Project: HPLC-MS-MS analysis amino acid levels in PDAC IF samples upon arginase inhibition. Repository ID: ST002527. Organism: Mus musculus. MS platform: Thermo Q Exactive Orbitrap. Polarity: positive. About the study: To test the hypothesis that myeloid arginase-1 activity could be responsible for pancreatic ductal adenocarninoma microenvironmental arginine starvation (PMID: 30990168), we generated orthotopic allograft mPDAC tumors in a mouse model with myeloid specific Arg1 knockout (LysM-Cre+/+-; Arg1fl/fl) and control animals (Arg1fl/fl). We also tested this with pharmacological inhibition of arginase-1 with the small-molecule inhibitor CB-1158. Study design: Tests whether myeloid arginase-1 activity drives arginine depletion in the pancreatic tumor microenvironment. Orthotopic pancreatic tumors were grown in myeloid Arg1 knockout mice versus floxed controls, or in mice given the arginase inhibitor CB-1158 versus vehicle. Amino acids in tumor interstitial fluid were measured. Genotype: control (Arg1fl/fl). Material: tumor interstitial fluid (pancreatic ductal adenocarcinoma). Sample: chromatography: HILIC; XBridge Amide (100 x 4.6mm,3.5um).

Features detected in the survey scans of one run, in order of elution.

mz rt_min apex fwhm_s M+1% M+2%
103.058 8.67 1.1e5 14 - -
78.067 8.69 5.2e5 14 - -
231.097 8.69 1.5e5 13 - -
256.176 8.69 1.5e5 13 - -
166.102 8.69 1.3e5 6 - -
348.088 8.69 1.3e5 13 - -
124.079 8.69 1.2e5 12 - -
158.117 8.69 1.2e5 12 - -
67.042 8.69 9.7e4 145 - -
71.071 8.69 8.3e4 12 - -
256.187 8.72 7.6e5 9 - -
258.063 8.72 7.0e5 9 - -
125.000 8.72 5.6e5 13 - -
258.136 8.72 4.8e5 13 - -
258.080 8.72 4.2e5 12 - -
257.967 8.72 3.9e5 10 - -
262.128 8.72 2.1e5 7 - -
147.224 8.72 2.1e5 7 - -
71.072 8.72 1.9e5 9 - -
236.992 8.72 1.5e5 14 - -
223.972 8.72 1.3e5 10 - -
164.091 8.72 1.2e5 19 - -
64.526 8.74 7.7e5 14 - -
124.999 8.74 6.8e5 12 - -
198.123 8.74 6.6e5 12 - -
146.092 8.74 3.6e5 14 - -
470.225 8.74 2.8e5 10 - -
252.144 8.74 2.4e5 13 - -
98.983 8.74 2.2e5 13 - -
394.173 8.74 1.9e5 10 - -
191.102 8.74 1.9e5 10 - -
403.194 8.74 1.9e5 6 - -
192.024 8.74 1.8e5 16 - -
126.055 8.74 1.8e5 83 - -
221.018 8.74 1.7e5 13 - -
189.087 8.74 1.5e5 7 - -
290.086 8.74 1.5e5 10 - -
64.777 8.74 1.0e5 12 - -
364.064 8.74 1.0e5 9 - -
194.049 8.74 9.0e4 9 - -
174.062 8.74 9.0e4 12 - -
127.087 8.74 8.9e4 32 - -
120.102 8.74 8.7e4 7 - -
74.015 8.74 8.1e4 10 - -
375.163 8.76 6.4e5 9 - -
336.087 8.76 5.3e5 12 - -
131.034 8.76 3.4e5 7 - -
284.106 8.76 3.1e5 14 - -
362.083 8.76 2.9e5 10 - -
130.044 8.76 2.9e5 12 - -
207.998 8.76 2.7e5 10 - -
171.063 8.76 1.6e5 7 - -
166.026 8.76 1.3e5 7 - -
384.149 8.76 1.1e5 12 - -
105.067 8.76 9.7e4 14 - -
152.070 8.76 8.8e4 13 - -
110.060 8.76 7.4e4 17 - -
147.068 8.79 3.8e5 14 - -
386.167 8.79 1.9e5 7 - -
89.055 8.79 1.9e5 10 - -
153.077 8.79 1.4e5 9 - -
80.049 8.79 1.1e5 63 - -
262.201 8.79 1.0e5 17 - -
473.165 8.83 7.9e5 9 - -
129.066 8.83 6.6e5 13 15 -
86.096 8.83 5.4e5 33 - -
86.060 8.83 5.2e5 13 - -
219.097 8.83 4.2e5 10 - -
138.074 8.83 3.7e5 16 - -
176.128 8.83 3.3e5 11 - -
495.147 8.83 3.1e5 9 - -
117.066 8.83 2.9e5 16 - -
357.212 8.83 2.5e5 10 - -
189.123 8.83 2.2e5 13 - -
274.068 8.83 1.1e5 7 - -
85.048 8.83 9.4e4 11 - -
102.091 8.83 6.9e4 14 - -
74.023 8.83 6.1e4 7 - -
87.044 8.86 5.9e5 13 - -
213.123 8.86 5.1e5 17 - -
261.144 8.86 3.3e5 9 - -
173.092 8.86 2.1e5 20 - -
224.125 8.86 2.1e5 9 - -
190.118 8.86 1.7e5 11 - -
486.220 8.86 1.5e5 10 - -
369.212 8.86 1.5e5 9 - -
187.126 8.86 9.3e4 45 - -
158.154 8.86 9.2e4 29 - -
167.021 8.86 7.2e4 7 - -
205.129 8.88 6.7e5 10 - -
207.014 8.88 3.7e5 16 - -
222.144 8.88 3.5e5 9 - -
146.111 8.88 3.1e5 7 - -
216.074 8.88 2.5e5 10 - -
293.145 8.88 2.4e5 9 - -
146.248 8.88 1.6e5 10 - -
195.003 8.88 1.2e5 10 - -
77.072 8.88 9.1e4 10 - -
88.039 8.91 4.9e5 10 - -
144.065 8.91 4.8e5 10 - -
229.118 8.91 4.5e5 13 - -
191.040 8.91 3.0e5 11 - -
152.141 8.91 2.9e5 10 - -
131.047 8.91 2.3e5 16 - -
106.086 8.91 2.1e5 14 - -
98.057 8.91 1.7e5 11 - -
193.154 8.91 1.4e5 9 - -
157.060 8.91 1.1e5 10 - -
171.112 8.91 8.6e4 14 - -
117.084 8.93 7.8e5 6 - -
260.052 8.93 5.6e5 11 - -
116.034 8.93 3.1e5 9 - -
370.051 8.93 2.3e5 10 - -
60.081 8.93 2.1e5 14 - -
453.100 8.93 2.1e5 9 - -
469.073 8.93 1.6e5 10 - -
92.046 8.93 1.4e5 10 - -
249.108 8.93 1.4e5 7 - -
74.023 8.93 1.2e5 9 - -
138.052 8.93 1.1e5 11 - -
268.104 8.93 1.1e5 32 - -
111.055 8.93 1.0e5 14 - -
99.055 8.93 9.9e4 25 - -
100.112 8.93 9.6e4 29 - -
214.252 8.93 9.2e4 30 - -
243.099 8.93 8.0e4 17 - -
310.176 8.93 7.7e4 7 - -
136.062 8.96 4.5e5 19 - -
157.074 8.96 4.0e5 12 - -
160.144 8.96 3.4e5 10 - -
174.149 8.96 2.9e5 10 - -
327.188 8.96 2.5e5 7 - -
418.157 8.96 2.1e5 7 - -
276.000 8.96 1.9e5 13 - -
160.078 8.96 1.8e5 9 - -
159.192 8.96 1.7e5 6 - -
151.149 8.96 1.7e5 9 - -
193.982 8.96 1.4e5 14 - -
217.060 8.96 1.0e5 11 - -
205.097 8.96 9.8e4 20 - -
172.096 8.96 8.2e4 17 - -
92.070 8.96 6.0e4 9 - -
123.097 8.96 5.9e4 13 - -
150.112 8.96 4.8e4 10 - -
165.094 8.98 4.1e5 6 - -
165.081 8.98 4.1e5 10 - -
165.082 8.98 3.7e5 6 - -
345.199 8.98 3.6e5 7 - -
171.095 8.98 2.2e5 22 - -
202.098 8.98 2.1e5 9 - -
161.081 8.98 2.0e5 6 - -
167.092 8.98 1.9e5 12 - -
256.017 8.98 1.9e5 14 - -
199.180 8.98 1.1e5 16 - -
346.019 8.98 1.0e5 13 - -
380.142 8.98 9.6e4 6 - -
165.100 8.98 9.2e4 9 - -
84.081 8.98 8.2e4 16 - -
165.051 8.98 7.9e4 10 - -
172.152 8.98 5.1e4 12 - -
241.049 8.98 5.0e4 22 - -
198.084 9.00 3.9e5 9 - -
383.213 9.00 3.4e5 7 - -
187.069 9.00 3.4e5 12 - -
178.058 9.00 3.0e5 10 - -
87.055 9.00 2.6e5 12 - -
336.188 9.00 2.5e5 7 - -
356.214 9.00 2.3e5 9 - -
163.109 9.00 2.0e5 13 - -
276.191 9.00 1.8e5 12 - -
134.111 9.00 1.8e5 9 - -
434.131 9.00 1.7e5 7 - -
255.022 9.00 1.5e5 14 - -
75.057 9.00 1.1e5 16 - -
177.100 9.00 1.1e5 10 - -
281.028 9.00 1.0e5 16 - -
157.097 9.00 1.0e5 29 - -
145.097 9.00 9.9e4 13 - -
272.017 9.00 9.2e4 16 - -
334.081 9.00 8.7e4 20 - -
177.088 9.03 5.7e5 12 - -
257.932 9.03 5.6e5 9 - -
173.021 9.03 5.5e5 14 - -
121.087 9.03 5.2e5 13 - -
386.025 9.03 4.9e5 19 - -
239.172 9.03 4.9e5 12 - -
138.114 9.03 3.9e5 12 - -
399.187 9.03 2.7e5 7 - -
291.974 9.03 2.6e5 16 - -
336.008 9.03 2.1e5 10 - -
225.083 9.03 1.5e5 10 - -
118.068 9.03 1.4e5 9 - -
113.071 9.03 1.4e5 13 - -
274.959 9.03 1.3e5 9 - -
63.048 9.03 1.3e5 12 - -
421.169 9.03 1.3e5 6 - -
223.141 9.03 1.1e5 9 - -
134.058 9.03 1.0e5 7 - -
360.228 9.03 1.0e5 7 - -
302.059 9.03 1.0e5 9 - -
278.862 9.03 9.7e4 7 - -
109.054 9.03 9.6e4 7 - -
376.077 9.03 8.7e4 10 - -
300.048 9.03 8.7e4 6 - -
201.112 9.03 7.2e4 16 - -
171.016 9.03 6.1e4 7 - -
220.072 9.05 5.9e5 9 - -
437.143 9.05 3.6e5 7 - -
215.223 9.05 3.4e5 7 - -
314.074 9.05 3.3e5 10 - -
134.129 9.05 3.1e5 16 - -
205.119 9.05 2.9e5 13 - -
115.086 9.05 2.5e5 27 - -
192.998 9.05 1.8e5 10 - -
191.066 9.05 1.6e5 14 - -
324.058 9.05 1.0e5 14 - -
211.273 9.05 1.0e5 9 - -
129.138 9.05 1.0e5 9 - -
243.037 9.05 9.6e4 9 - -
236.040 9.05 9.5e4 9 - -
196.030 9.05 8.2e4 10 - -
170.032 9.05 8.1e4 14 - -
321.130 9.05 7.4e4 12 - -
165.987 9.07 1.8e5 10 - -
169.995 9.07 1.2e5 10 - -
243.055 9.07 6.5e4 10 - -
114.031 9.10 5.3e5 19 - -
475.099 9.10 2.1e5 7 - -
210.970 9.10 1.1e5 9 - -
224.986 9.10 7.5e4 12 - -
246.917 9.12 6.9e5 12 - -
248.932 9.12 6.3e5 12 - -
360.149 9.12 6.2e5 12 14 -
222.988 9.12 5.2e5 14 - -
139.015 9.12 5.1e5 6 - -
252.014 9.12 5.0e5 9 - -
212.043 9.12 4.7e5 10 - -
200.068 9.12 4.6e5 7 - -
325.042 9.12 4.4e5 12 - -
184.073 9.12 3.9e5 6 - -
489.113 9.12 2.6e5 10 - -
256.028 9.12 2.5e5 7 - -
294.987 9.12 2.2e5 7 - -
183.959 9.12 2.2e5 9 - -
339.034 9.12 2.0e5 7 - -
187.966 9.12 1.5e5 10 - -
423.981 9.12 1.5e5 13 - -
242.997 9.12 1.4e5 9 - -
156.042 9.12 1.2e5 9 - -
223.972 9.12 1.1e5 13 - -
342.069 9.12 1.1e5 10 - -
233.986 9.12 9.0e4 12 - -
356.987 9.12 8.8e4 7 - -
349.991 9.12 8.6e4 6 - -
219.917 9.12 8.3e4 6 - -
233.078 9.12 8.0e4 10 - -
109.076 9.12 8.0e4 40 - -
250.930 9.12 7.5e4 12 - -
235.092 9.12 7.4e4 7 - -
365.104 9.12 7.2e4 22 - -
110.060 9.12 6.1e4 12 - -
200.023 9.12 6.0e4 23 - -
350.015 9.12 5.9e4 10 - -
119.100 9.12 5.6e4 12 - -
231.988 9.15 7.0e5 10 - -
381.078 9.15 6.7e5 10 13 -
96.928 9.15 6.4e5 7 - -
156.072 9.15 6.3e5 17 - -
62.060 9.15 5.2e5 29 - -
306.938 9.15 3.0e5 13 - -
209.956 9.15 2.8e5 16 - -
279.938 9.15 2.4e5 10 - -
210.940 9.15 2.1e5 15 - -
283.945 9.15 2.0e5 9 - -
357.006 9.15 1.6e5 7 - -
75.057 9.15 1.5e5 19 - -
419.034 9.15 1.5e5 9 - -
306.949 9.15 1.3e5 6 - -
138.932 9.15 1.1e5 9 - -
269.944 9.15 1.1e5 9 - -
315.067 9.15 1.0e5 10 - -
237.978 9.15 1.0e5 12 - -
377.915 9.15 9.3e4 6 - -
454.983 9.15 9.2e4 9 - -
248.915 9.15 8.4e4 12 - -
246.004 9.15 8.0e4 6 - -
455.011 9.15 7.9e4 7 - -
392.966 9.15 7.6e4 9 - -
153.949 9.15 7.0e4 10 - -
200.988 9.15 6.6e4 9 - -
437.011 9.15 6.5e4 10 - -
164.935 9.15 6.5e4 7 - -
174.896 9.15 6.0e4 7 - -
391.065 9.17 7.7e5 10 12 -
394.042 9.17 5.7e5 7 - -
151.951 9.17 4.6e5 13 - -
165.966 9.17 3.9e5 13 - -
429.021 9.17 3.2e5 10 - -
452.985 9.17 3.1e5 7 - -
286.888 9.17 2.9e5 10 - -
400.954 9.17 2.8e5 12 - -
249.999 9.17 1.9e5 10 - -
338.976 9.17 1.7e5 10 - -
116.891 9.17 1.6e5 13 - -
152.022 9.17 1.6e5 20 - -
180.871 9.17 1.4e5 10 - -
329.965 9.17 1.4e5 9 - -
362.998 9.17 1.3e5 12 - -
492.019 9.17 1.3e5 6 - -
212.851 9.17 1.3e5 12 - -
204.086 9.17 1.3e5 13 - -
320.965 9.17 9.9e4 6 - -
266.151 9.17 9.0e4 13 - -
266.925 9.17 8.5e4 12 - -
214.967 9.17 6.9e4 10 - -
288.886 9.17 6.9e4 7 - -
298.992 9.17 5.9e4 6 - -
406.956 9.20 6.9e5 9 13 14
334.873 9.20 6.7e5 10 - -
234.904 9.20 5.1e5 12 - -
292.882 9.20 4.4e5 9 - -
310.847 9.20 4.2e5 10 - -
444.911 9.20 4.0e5 9 - -
372.071 9.20 2.6e5 10 - -
284.872 9.20 2.6e5 12 - -
274.852 9.20 2.3e5 9 - -
432.850 9.20 2.1e5 10 - -
470.805 9.20 2.1e5 7 - -
344.893 9.20 1.8e5 10 - -
294.929 9.20 1.7e5 10 - -
466.977 9.20 1.6e5 9 - -
208.013 9.20 1.6e5 12 - -
137.690 9.20 1.5e5 7 - -
136.196 9.20 1.4e5 13 - -
245.114 9.20 1.3e5 27 - -
340.019 9.20 1.3e5 10 - -
438.911 9.20 1.3e5 14 - -
248.896 9.20 1.2e5 9 - -
392.906 9.20 1.2e5 9 - -
266.839 9.20 9.4e4 9 - -
268.808 9.20 9.3e4 6 - -
139.915 9.20 8.8e4 16 - -
195.977 9.20 8.7e4 12 - -
302.063 9.20 8.3e4 10 - -
382.849 9.20 7.8e4 7 - -
446.909 9.20 7.7e4 6 - -
330.818 9.20 7.6e4 6 - -
234.956 9.20 7.4e4 7 - -
154.955 9.20 6.5e4 10 - -
268.837 9.20 5.6e4 6 - -
308.849 9.22 7.8e5 9 - -
96.928 9.22 5.8e5 7 - -
264.927 9.22 4.4e5 10 - -
310.819 9.22 3.7e5 7 - -
320.876 9.22 3.3e5 9 - -
434.867 9.22 3.2e5 9 - -
214.840 9.22 2.9e5 9 - -
362.904 9.22 2.6e5 9 - -
406.826 9.22 2.6e5 7 - -
408.795 9.22 2.2e5 7 - -
336.871 9.22 2.1e5 9 - -
222.899 9.22 2.0e5 12 - -
124.923 9.22 2.0e5 14 - -
138.933 9.22 1.7e5 13 - -
408.823 9.22 1.6e5 7 - -
193.998 9.22 1.4e5 14 - -
79.992 9.22 1.0e5 16 - -
434.848 9.22 9.4e4 6 - -
364.902 9.22 9.2e4 9 - -
388.860 9.22 8.6e4 6 - -
249.928 9.22 7.4e4 7 - -
374.808 9.22 7.0e4 6 - -
336.889 9.24 7.9e5 9 - -
138.919 9.24 4.4e5 13 - -
210.872 9.24 3.0e5 10 - -
416.855 9.24 2.1e5 9 - -
176.884 9.24 1.6e5 9 - -
77.926 9.24 1.6e5 13 - -
98.000 9.24 1.2e5 26 - -
191.982 9.24 1.2e5 12 - -
312.817 9.24 1.1e5 6 - -
180.966 9.24 1.1e5 10 - -
205.961 9.24 8.9e4 7 - -
377.974 9.24 7.7e4 10 - -
83.222 9.24 7.0e4 6 - -
167.965 9.24 7.0e4 9 - -
169.974 9.24 6.6e4 10 - -
196.868 9.27 8.0e5 7 - -
356.855 9.27 8.0e5 7 - -
318.899 9.27 4.6e5 6 - -
196.961 9.27 4.1e5 14 - -
418.892 9.27 3.6e5 6 - -
158.912 9.27 3.4e5 7 - -
276.908 9.27 3.1e5 9 - -
400.881 9.27 3.0e5 10 - -
358.853 9.27 2.8e5 6 - -
294.845 9.27 2.7e5 7 - -
304.902 9.27 2.4e5 7 - -
454.832 9.27 2.3e5 6 - -
392.821 9.27 2.2e5 6 - -
